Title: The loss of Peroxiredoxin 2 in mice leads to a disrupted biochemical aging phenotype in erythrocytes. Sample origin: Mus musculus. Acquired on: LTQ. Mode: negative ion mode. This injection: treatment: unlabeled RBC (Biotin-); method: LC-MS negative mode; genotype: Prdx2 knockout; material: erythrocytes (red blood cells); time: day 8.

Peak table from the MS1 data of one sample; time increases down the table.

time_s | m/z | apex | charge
342 | 372.3 | 7.6e3 | -
342 | 507.5 | 6.8e3 | -
342 | 223.2 | 6.5e3 | -
342 | 394.4 | 6.5e3 | -
342 | 618.0 | 5.0e3 | -
342 | 370.3 | 4.1e3 | -
342 | 523.5 | 3.9e3 | -
342 | 824.4 | 3.3e3 | -
342 | 862.2 | 1.6e4 | 1
342 | 506.6 | 1.0e4 | -
342 | 516.2 | 7.7e3 | -
342 | 483.4 | 6.8e3 | -
342 | 388.1 | 6.4e3 | -
342 | 411.5 | 6.1e3 | -
342 | 202.3 | 3.8e3 | -
343 | 857.3 | 1.4e4 | -
343 | 633.8 | 1.0e4 | -
343 | 502.3 | 9.9e3 | -
343 | 844.4 | 7.6e3 | -
343 | 276.5 | 7.3e3 | -
343 | 515.9 | 6.8e3 | -
343 | 424.4 | 6.3e3 | -
343 | 571.5 | 4.8e3 | -
343 | 592.6 | 4.7e3 | -
343 | 142.2 | 4.1e3 | -
343 | 207.1 | 9.7e3 | -
343 | 782.4 | 9.3e3 | 1
343 | 413.4 | 7.2e3 | -
343 | 442.5 | 6.8e3 | 1
343 | 890.2 | 5.9e3 | -
343 | 853.3 | 4.5e3 | -
343 | 611.9 | 4.0e3 | -
343 | 504.6 | 3.6e3 | -
343 | 306.3 | 3.3e3 | -
344 | 252.4 | 1.3e4 | -
344 | 692.1 | 8.8e3 | -
344 | 302.6 | 8.0e3 | -
344 | 440.3 | 7.7e3 | -
344 | 455.3 | 6.8e3 | -
344 | 368.4 | 6.4e3 | -
344 | 602.7 | 4.2e3 | -
344 | 376.2 | 2.9e3 | -
344 | 748.5 | 1.6e4 | -
344 | 804.8 | 1.6e4 | -
344 | 883.2 | 1.6e4 | -
344 | 819.1 | 1.1e4 | -
344 | 362.5 | 7.7e3 | -
344 | 562.6 | 7.4e3 | -
344 | 400.2 | 7.2e3 | -
344 | 803.6 | 7.0e3 | -
344 | 480.4 | 6.9e3 | -
344 | 622.6 | 6.8e3 | -
344 | 606.7 | 6.5e3 | -
344 | 371.3 | 5.5e3 | -
344 | 342.6 | 5.1e3 | -
344 | 745.9 | 4.8e3 | -
344 | 156.2 | 4.6e3 | -
345 | 603.8 | 1.3e4 | -
345 | 889.2 | 8.6e3 | -
345 | 567.9 | 8.1e3 | -
345 | 240.5 | 7.1e3 | -
345 | 389.2 | 7.0e3 | -
345 | 587.8 | 6.6e3 | -
345 | 457.2 | 6.1e3 | -
345 | 462.9 | 5.3e3 | -
345 | 266.2 | 4.0e3 | -
345 | 428.3 | 3.2e3 | -
345 | 604.6 | 1.7e4 | -
345 | 519.5 | 1.7e4 | -
345 | 869.4 | 1.2e4 | -
345 | 628.4 | 1.1e4 | -
345 | 616.6 | 8.5e3 | -
345 | 705.5 | 7.7e3 | -
345 | 463.8 | 6.7e3 | -
345 | 390.4 | 5.9e3 | -
345 | 415.4 | 4.9e3 | -
345 | 456.4 | 4.2e3 | -
345 | 402.6 | 1.0e4 | -
345 | 721.4 | 1.0e4 | -
345 | 512.9 | 6.4e3 | -
345 | 224.2 | 5.2e3 | -
345 | 465.3 | 5.1e3 | -
345 | 511.9 | 4.7e3 | -
345 | 566.5 | 4.5e3 | -
345 | 582.1 | 4.3e3 | -
345 | 321.5 | 3.9e3 | -
345 | 430.5 | 3.9e3 | -
346 | 854.4 | 1.3e4 | -
346 | 436.4 | 7.7e3 | -
346 | 398.1 | 6.8e3 | -
346 | 706.7 | 6.5e3 | -
346 | 710.5 | 6.1e3 | -
346 | 677.7 | 5.9e3 | -
346 | 296.4 | 5.3e3 | -
346 | 535.4 | 5.2e3 | -
346 | 349.4 | 2.4e3 | -
346 | 805.3 | 1.3e4 | -
346 | 280.6 | 1.2e4 | -
346 | 862.7 | 1.1e4 | 1
346 | 246.3 | 9.8e3 | -
